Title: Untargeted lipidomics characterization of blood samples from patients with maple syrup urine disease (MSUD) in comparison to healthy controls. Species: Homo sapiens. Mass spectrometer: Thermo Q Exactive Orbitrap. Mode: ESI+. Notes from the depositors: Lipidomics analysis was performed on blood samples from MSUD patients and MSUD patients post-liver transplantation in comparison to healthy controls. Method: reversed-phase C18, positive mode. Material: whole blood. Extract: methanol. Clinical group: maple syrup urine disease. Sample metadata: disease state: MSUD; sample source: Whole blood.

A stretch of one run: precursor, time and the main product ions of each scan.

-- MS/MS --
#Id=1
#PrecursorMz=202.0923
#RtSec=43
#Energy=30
# m/e,rel_int
62.0608,53
119.0190,100
147.9442,44

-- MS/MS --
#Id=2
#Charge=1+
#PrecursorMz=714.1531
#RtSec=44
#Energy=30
# m/e,rel_int
67.0698,71
189.9691,92
280.9661,91
378.7767,81
504.5338,87
571.8436,100
612.1948,98
650.3634,96

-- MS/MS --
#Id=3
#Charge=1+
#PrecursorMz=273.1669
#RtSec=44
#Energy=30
# m/e,rel_int
50.6310,14
51.7864,16
52.9659,15
53.8735,16
61.8307,17
67.3690,18
87.4838,18
91.5544,100
189.7106,24
209.8286,23
271.4659,24
273.1667,85

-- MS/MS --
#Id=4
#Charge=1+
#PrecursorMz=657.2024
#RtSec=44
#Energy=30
# m/e,rel_int
61.9072,5
178.1868,8
438.4192,7
557.1635,41
616.1765,100

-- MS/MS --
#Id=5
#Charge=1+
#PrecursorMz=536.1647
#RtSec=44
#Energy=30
# m/e,rel_int
66.9956,33
151.9548,37
170.8379,42
217.1544,40
222.1660,39
299.0628,100
351.9987,41
472.2673,39
528.9995,42

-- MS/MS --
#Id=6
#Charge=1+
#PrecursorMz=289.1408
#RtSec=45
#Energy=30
# m/e,rel_int
88.0445,64
94.9683,58
233.1142,70
289.1398,100

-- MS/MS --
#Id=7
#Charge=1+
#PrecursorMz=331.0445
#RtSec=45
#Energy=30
# m/e,rel_int
98.9848,100
105.0463,79
197.8541,71
201.8583,79
274.1923,88
278.2906,76
281.9521,77

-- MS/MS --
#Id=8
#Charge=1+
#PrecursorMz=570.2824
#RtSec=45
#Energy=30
# m/e,rel_int
53.9934,61
60.9313,69
63.8951,71
66.0216,71
68.0351,60
221.8558,94
505.2596,100

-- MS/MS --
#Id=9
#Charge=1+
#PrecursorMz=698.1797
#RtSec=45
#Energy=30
# m/e,rel_int
51.0458,55
51.9690,57
93.9292,80
151.8304,75
225.1479,82
227.1964,85
249.9376,90
269.0401,79
321.8481,100

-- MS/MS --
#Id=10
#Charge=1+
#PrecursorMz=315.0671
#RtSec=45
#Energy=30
# m/e,rel_int
77.2356,26
91.5515,100
100.3311,24
289.0857,37
315.0660,37

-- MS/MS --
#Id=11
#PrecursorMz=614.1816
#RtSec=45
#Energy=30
# m/e,rel_int
77.0834,47
94.9682,42
203.2085,52
581.1949,56
614.1781,100

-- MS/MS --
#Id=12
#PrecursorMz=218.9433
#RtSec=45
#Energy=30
# m/e,rel_int
51.2564,24
59.4046,29
67.1287,30
74.2375,33
91.5534,88
136.9402,100
137.7976,33
149.6017,33

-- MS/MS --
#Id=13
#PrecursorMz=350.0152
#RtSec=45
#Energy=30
# m/e,rel_int
66.8960,74
119.8949,69
138.0496,87
190.0499,100

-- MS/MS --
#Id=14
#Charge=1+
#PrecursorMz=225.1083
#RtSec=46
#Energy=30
# m/e,rel_int
101.0089,11
119.0193,54
124.0248,8
137.0295,23
142.0350,100
143.0560,3
160.0456,37
161.0659,34
165.0523,3
179.0399,3
179.0765,28
184.0818,5

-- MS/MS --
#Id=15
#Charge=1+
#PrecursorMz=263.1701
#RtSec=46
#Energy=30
# m/e,rel_int
50.9933,13
73.9027,16
98.0139,16
101.0093,20
119.0194,100
137.0298,47
143.0560,20
161.0661,90
179.0401,18
179.0768,74

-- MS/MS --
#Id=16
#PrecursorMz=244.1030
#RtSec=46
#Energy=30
# m/e,rel_int
62.9785,3
94.0050,3
101.0091,26
118.8435,4
119.0193,100
124.0246,6
137.0296,47
142.0350,70
160.0456,29
161.0659,94
179.0399,12
179.0764,89
184.0819,15

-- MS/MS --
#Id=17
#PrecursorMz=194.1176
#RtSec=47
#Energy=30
# m/e,rel_int
56.5984,9
58.0661,15
71.3476,9
105.4128,9
135.0442,26
139.1909,9
194.1174,100

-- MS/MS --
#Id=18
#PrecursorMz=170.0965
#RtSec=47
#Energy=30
# m/e,rel_int
126.9704,11
170.0966,100

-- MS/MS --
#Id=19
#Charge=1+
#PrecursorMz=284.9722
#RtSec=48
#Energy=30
# m/e,rel_int
51.1231,40
63.7473,48
63.9962,51
90.0770,45
91.5519,100
139.2219,64
238.0177,54

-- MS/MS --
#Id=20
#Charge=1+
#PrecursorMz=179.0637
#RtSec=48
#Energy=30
# m/e,rel_int
81.9874,16
85.0720,14
87.9656,17
98.0227,14
115.0124,14
116.0869,16
179.0638,100

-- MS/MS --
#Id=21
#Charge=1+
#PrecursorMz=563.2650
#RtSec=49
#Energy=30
# m/e,rel_int
62.0897,18
79.9850,19
159.9577,25
411.1909,23
563.2659,100

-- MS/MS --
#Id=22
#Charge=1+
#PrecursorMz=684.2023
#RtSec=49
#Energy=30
# m/e,rel_int
50.1766,42
52.3854,37
91.5547,100
93.2840,45
98.1416,51
114.5204,45
157.0244,48
164.5672,52
429.0887,59
545.3366,62

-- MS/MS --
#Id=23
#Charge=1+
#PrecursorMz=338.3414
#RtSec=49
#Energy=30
# m/e,rel_int
63.3759,43
71.4210,41
85.0275,42
91.5531,100
283.3938,44
293.0447,46

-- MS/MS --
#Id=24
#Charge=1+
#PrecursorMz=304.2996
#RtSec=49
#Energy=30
# m/e,rel_int
91.0550,25
140.8563,24
158.9510,19
304.2993,100

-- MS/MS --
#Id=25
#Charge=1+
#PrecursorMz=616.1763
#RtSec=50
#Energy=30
# m/e,rel_int
61.9069,4
65.0478,2
136.9773,3
224.2310,3
306.2011,2
498.1501,5
532.1497,2
557.1633,66
616.1768,100

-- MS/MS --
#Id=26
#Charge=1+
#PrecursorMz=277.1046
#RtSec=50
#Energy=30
# m/e,rel_int
92.9548,34
100.0767,32
114.0860,36
119.1422,42
157.0496,100
174.1125,91
203.8130,39
277.1038,39

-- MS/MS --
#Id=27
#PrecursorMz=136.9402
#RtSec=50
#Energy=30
# m/e,rel_int
131.9083,100
134.8717,92

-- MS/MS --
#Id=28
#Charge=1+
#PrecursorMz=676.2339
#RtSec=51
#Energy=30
# m/e,rel_int
557.1634,34
616.1767,100
616.2660,2

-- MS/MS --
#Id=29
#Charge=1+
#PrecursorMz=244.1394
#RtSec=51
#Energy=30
# m/e,rel_int
101.0090,19
119.0193,100
124.0246,4
137.0295,34
142.0351,49
160.0456,17
161.0292,6
161.0659,53
169.0849,2
179.0400,8
179.0765,35
199.9649,2

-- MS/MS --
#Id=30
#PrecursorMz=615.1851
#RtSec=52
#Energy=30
# m/e,rel_int
65.2856,73
72.0742,80
84.1692,81
153.3022,85
456.9404,100
592.9991,94

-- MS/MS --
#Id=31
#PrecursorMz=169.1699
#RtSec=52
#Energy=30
# m/e,rel_int
74.9371,18
86.0973,33
89.9977,19
92.8727,21
109.0651,39
123.0807,28
169.1699,100

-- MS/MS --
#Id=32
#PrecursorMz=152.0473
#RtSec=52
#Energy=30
# m/e,rel_int
58.0662,14
59.0738,18
74.0400,5
152.0473,100

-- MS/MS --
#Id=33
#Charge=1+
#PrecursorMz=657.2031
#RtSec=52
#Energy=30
# m/e,rel_int
50.7599,4
55.7488,4
67.2448,4
68.4641,5
74.2078,5
91.5524,29
94.7923,5
119.5311,6
212.2212,5
230.6260,7
557.1649,48
616.1763,100

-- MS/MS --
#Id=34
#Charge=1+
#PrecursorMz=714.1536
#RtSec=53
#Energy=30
# m/e,rel_int
57.8900,73
58.9859,66
80.0971,88
145.8953,83
542.2941,94
563.9027,100
599.6907,97

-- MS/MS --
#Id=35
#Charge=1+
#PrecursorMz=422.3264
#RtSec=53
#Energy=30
# m/e,rel_int
60.0817,27
67.0551,21
81.0705,23
85.0292,100
95.0861,25
109.1015,18
174.0894,17
422.3259,55

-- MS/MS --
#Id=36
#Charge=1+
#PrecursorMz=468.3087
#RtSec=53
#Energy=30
# m/e,rel_int
86.0971,10
123.9827,7
133.0398,6
140.9802,6
182.0351,6
184.0733,100
233.2239,6

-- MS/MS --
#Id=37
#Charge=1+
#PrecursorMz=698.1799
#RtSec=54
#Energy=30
# m/e,rel_int
194.8529,89
254.8591,74
318.1503,86
351.8404,72
488.3392,100
522.2422,79
566.8641,90

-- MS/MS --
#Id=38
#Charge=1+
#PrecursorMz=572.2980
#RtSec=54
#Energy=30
# m/e,rel_int
54.8779,16
61.8353,17
70.5361,19
91.5547,100
127.3108,19
129.7499,21
154.7456,22
188.3610,26
189.0958,27
190.3115,25
438.5449,24
524.1484,22

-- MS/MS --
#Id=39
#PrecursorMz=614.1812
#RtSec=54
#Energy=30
# m/e,rel_int
64.0091,60
115.0811,81
125.9858,67
201.0415,65
378.0101,73
555.1761,95
614.1818,100

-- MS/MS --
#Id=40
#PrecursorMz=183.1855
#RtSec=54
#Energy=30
# m/e,rel_int
100.0249,19
102.0895,14
118.8775,15
142.0339,15
183.1856,100

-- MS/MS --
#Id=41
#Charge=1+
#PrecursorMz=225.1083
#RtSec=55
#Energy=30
# m/e,rel_int
82.9985,3
101.0089,26
109.1010,3
119.0193,62
124.0247,16
137.0296,21
142.0350,100
160.0457,28
161.0295,2
161.0659,30
179.0404,2
179.0766,19
184.0813,2

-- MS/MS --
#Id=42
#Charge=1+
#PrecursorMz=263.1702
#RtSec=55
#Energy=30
# m/e,rel_int
101.0093,20
106.9654,16
119.0196,100
137.0296,34
161.0662,99
179.0761,50

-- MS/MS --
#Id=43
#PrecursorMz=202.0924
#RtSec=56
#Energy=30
# m/e,rel_int
168.1280,100
179.0744,89
183.8142,87

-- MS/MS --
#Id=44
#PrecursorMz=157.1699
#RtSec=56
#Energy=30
# m/e,rel_int
51.8179,8
55.3549,7
61.7453,8
75.4998,8
76.7226,8
100.7747,8
157.1702,100

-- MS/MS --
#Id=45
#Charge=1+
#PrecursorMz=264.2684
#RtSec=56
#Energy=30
# m/e,rel_int
68.9475,6
80.0931,8
133.0939,8
157.1977,8
166.1613,7
180.0769,9
248.0427,8
264.2682,100

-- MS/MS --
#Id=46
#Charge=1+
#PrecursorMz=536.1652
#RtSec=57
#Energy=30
# m/e,rel_int
78.9891,34
82.0202,41
93.9727,38
96.0483,37
157.0469,44
193.7825,40
299.0611,100

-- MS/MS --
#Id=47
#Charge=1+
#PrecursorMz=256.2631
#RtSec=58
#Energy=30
# m/e,rel_int
56.0322,35
57.0094,33
84.1117,44
100.9762,40
134.1605,41
256.2629,100

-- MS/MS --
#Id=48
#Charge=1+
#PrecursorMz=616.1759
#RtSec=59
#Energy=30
# m/e,rel_int
61.9069,3
161.0981,3
228.2336,3
557.1635,55
616.1760,100

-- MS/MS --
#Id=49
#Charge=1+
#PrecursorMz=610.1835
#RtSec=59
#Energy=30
# m/e,rel_int
184.0729,69
191.0582,46
285.0085,61
355.0687,100
515.5742,67

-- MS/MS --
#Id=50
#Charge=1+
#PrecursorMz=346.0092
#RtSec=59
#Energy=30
# m/e,rel_int
60.0068,76
82.9471,82
162.0145,76
204.1294,77
230.9996,73
302.0209,100

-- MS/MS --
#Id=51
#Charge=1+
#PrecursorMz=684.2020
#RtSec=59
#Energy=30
# m/e,rel_int
97.0210,67
122.1206,60
285.0114,65
359.0296,100
457.1350,71
498.2223,72
